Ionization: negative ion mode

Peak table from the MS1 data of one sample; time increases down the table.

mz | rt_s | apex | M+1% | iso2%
745.556 | 1076 | 1.6e1 | - | -
338.866 | 1079 | 1.7e1 | - | -
145.933 | 1079 | 1.6e1 | - | -
180.900 | 1079 | 1.6e1 | - | -
353.864 | 1079 | 1.5e1 | - | -
729.562 | 1080 | 1.9e1 | - | -
247.807 | 1080 | 1.6e1 | - | -
561.666 | 1080 | 1.1e1 | - | -
319.749 | 1083 | 1.5e1 | - | -
494.703 | 1084 | 1.8e1 | - | -
188.887 | 1086 | 1.6e1 | - | -
590.570 | 1087 | 1.7e1 | - | -
137.008 | 1087 | 1.1e1 | - | -
163.893 | 1088 | 1.6e1 | - | -
289.760 | 1089 | 1.7e1 | - | -
429.653 | 1089 | 1.7e1 | - | -
220.833 | 1090 | 1.6e1 | - | -
261.825 | 1090 | 1.4e1 | - | -
213.829 | 1090 | 1.4e1 | - | -
551.593 | 1091 | 1.3e1 | - | -
815.466 | 1091 | 1.2e1 | - | -
309.795 | 1092 | 1.6e1 | - | -
814.472 | 1093 | 1.0e1 | - | -
260.826 | 1094 | 1.3e1 | - | -
322.751 | 1095 | 1.6e1 | - | -
752.507 | 1095 | 1.3e1 | - | -
714.547 | 1096 | 1.4e1 | - | -
220.828 | 1096 | 1.2e1 | - | -
389.702 | 1097 | 1.2e1 | - | -
683.605 | 1097 | 1.1e1 | - | -
506.612 | 1098 | 1.4e1 | - | -
235.824 | 1098 | 1.1e1 | - | -
148.901 | 1099 | 1.7e1 | - | -
188.891 | 1099 | 1.4e1 | - | -
231.825 | 1099 | 1.0e1 | - | -
295.795 | 1099 | 5.2e0 | - | -
451.676 | 1101 | 1.6e1 | - | -
418.745 | 1101 | 1.5e1 | - | -
137.012 | 1101 | 1.2e1 | - | -
184.893 | 1101 | 1.1e1 | - | -
665.511 | 1102 | 1.6e1 | - | -
304.871 | 1103 | 9.1e0 | - | -
393.827 | 1104 | 1.2e1 | - | -
401.718 | 1105 | 1.1e1 | - | -
377.741 | 1106 | 1.2e1 | - | -
587.572 | 1106 | 8.1e0 | - | -
505.614 | 1108 | 8.1e0 | - | -
434.657 | 1109 | 9.1e0 | - | -
272.800 | 1109 | 6.1e0 | - | -
145.901 | 1110 | 1.7e1 | - | -
357.719 | 1110 | 1.5e1 | - | -
307.859 | 1110 | 1.1e1 | - | -
244.862 | 1110 | 1.1e1 | - | -
137.008 | 1110 | 1.0e1 | - | -
188.884 | 1110 | 8.1e0 | - | -
192.890 | 1110 | 6.1e0 | - | -
216.834 | 1111 | 1.4e1 | - | -
214.829 | 1111 | 1.4e1 | - | -
453.729 | 1111 | 8.1e0 | - | -
630.639 | 1111 | 5.1e0 | - | -
190.887 | 1112 | 1.4e1 | - | -
515.628 | 1112 | 8.1e0 | - | -
274.796 | 1112 | 7.1e0 | - | -
535.726 | 1112 | 5.1e0 | - | -
218.834 | 1113 | 1.6e1 | - | -
305.870 | 1113 | 8.4e0 | - | -
136.909 | 1113 | 6.0e0 | - | -
314.790 | 1114 | 7.1e0 | - | -
360.724 | 1115 | 1.7e1 | - | -
644.605 | 1115 | 1.2e1 | - | -
388.832 | 1115 | 7.1e0 | - | -
437.671 | 1116 | 8.1e0 | - | -
342.831 | 1117 | 5.1e0 | - | -
145.897 | 1118 | 1.5e1 | - | -
312.792 | 1118 | 1.1e1 | - | -
528.693 | 1118 | 6.5e0 | - | -
163.886 | 1119 | 9.1e0 | - | -
652.592 | 1119 | 6.1e0 | - | -
542.731 | 1119 | 6.1e0 | - | -
148.905 | 1120 | 1.2e1 | - | -
190.930 | 1120 | 7.1e0 | - | -
146.935 | 1121 | 1.2e1 | - | -
368.753 | 1121 | 9.1e0 | - | -
598.665 | 1121 | 6.1e0 | - | -
122.970 | 1122 | 1.5e1 | - | -
539.622 | 1122 | 4.1e0 | - | -
591.584 | 1124 | 8.6e0 | - | -
414.681 | 1124 | 5.1e0 | - | -
530.709 | 1125 | 8.1e0 | - | -
446.681 | 1126 | 1.5e1 | - | -
247.813 | 1126 | 6.1e0 | - | -
137.010 | 1127 | 1.5e1 | - | -
363.716 | 1129 | 1.4e1 | - | -
246.862 | 1129 | 8.3e0 | - | -
166.891 | 1129 | 7.1e0 | - | -
478.659 | 1129 | 4.1e0 | - | -
214.824 | 1130 | 1.2e1 | - | -
305.866 | 1130 | 9.1e0 | - | -
220.834 | 1131 | 9.1e0 | - | -
190.885 | 1131 | 8.1e0 | - | -
251.795 | 1131 | 7.1e0 | - | -
180.856 | 1132 | 1.0e1 | - | -
264.827 | 1132 | 5.1e0 | - | -
525.686 | 1133 | 9.0e0 | - | -
356.713 | 1134 | 1.0e1 | - | -
303.871 | 1134 | 7.1e0 | - | -
288.783 | 1134 | 6.1e0 | - | -
249.815 | 1134 | 6.1e0 | - | -
189.889 | 1134 | 4.1e0 | - | -
572.708 | 1134 | 3.0e0 | - | -
142.896 | 1135 | 1.7e1 | - | -
632.607 | 1135 | 7.2e0 | - | -
122.973 | 1137 | 1.4e1 | - | -
389.828 | 1137 | 1.0e1 | - | -
611.631 | 1137 | 4.3e0 | - | -
396.834 | 1138 | 1.4e1 | - | -
240.867 | 1138 | 1.2e1 | - | -
359.720 | 1138 | 1.1e1 | - | -
509.656 | 1138 | 5.1e0 | - | -
146.940 | 1139 | 1.2e1 | - | -
217.864 | 1139 | 6.1e0 | - | -
614.564 | 1140 | 6.5e0 | - | -
395.835 | 1140 | 6.1e0 | - | -
369.717 | 1140 | 4.1e0 | - | -
190.934 | 1141 | 7.1e0 | - | -
100.933 | 1141 | 4.1e0 | - | -
358.726 | 1142 | 1.0e1 | - | -
176.845 | 1143 | 4.1e0 | - | -
451.675 | 1144 | 7.1e0 | - | -
544.722 | 1144 | 5.1e0 | - | -
219.824 | 1145 | 8.1e0 | - | -
356.720 | 1145 | 8.1e0 | - | -
589.636 | 1145 | 5.1e0 | - | -
307.865 | 1146 | 6.1e0 | - | -
122.970 | 1147 | 1.4e1 | - | -
102.951 | 1147 | 1.3e1 | - | -
190.889 | 1147 | 1.2e1 | - | -
669.591 | 1148 | 7.1e0 | - | -
500.621 | 1148 | 4.1e0 | - | -
219.828 | 1149 | 9.0e0 | - | -
404.719 | 1149 | 7.1e0 | - | -
560.645 | 1149 | 6.1e0 | - | -
143.900 | 1150 | 1.8e1 | - | -
299.792 | 1150 | 1.2e1 | - | -
537.737 | 1150 | 5.1e0 | - | -
316.796 | 1150 | 3.0e0 | - | -
148.901 | 1151 | 1.2e1 | - | -
729.607 | 1151 | 5.1e0 | - | -
436.643 | 1151 | 4.1e0 | - | -
383.712 | 1154 | 6.1e0 | - | -
352.852 | 1155 | 5.2e0 | - | -
362.718 | 1156 | 1.5e1 | - | -
360.724 | 1156 | 1.3e1 | - | -
406.729 | 1156 | 9.1e0 | - | -
233.816 | 1156 | 8.7e0 | - | -
443.675 | 1156 | 6.1e0 | - | -
672.565 | 1157 | 4.1e0 | - | -
300.794 | 1158 | 1.4e1 | - | -
508.602 | 1158 | 5.1e0 | - | -
116.932 | 1159 | 6.1e0 | - | -
446.770 | 1160 | 4.1e0 | - | -
247.941 | 1161 | 1.7e1 | - | -
166.893 | 1161 | 6.3e0 | - | -
257.829 | 1161 | 5.1e0 | - | -
148.900 | 1163 | 1.4e1 | - | -
184.887 | 1163 | 6.0e0 | - | -
404.730 | 1163 | 5.2e0 | - | -
675.586 | 1163 | 3.8e0 | - | -
310.791 | 1164 | 1.3e1 | - | -
145.899 | 1164 | 1.2e1 | - | -
584.605 | 1164 | 4.1e0 | - | -
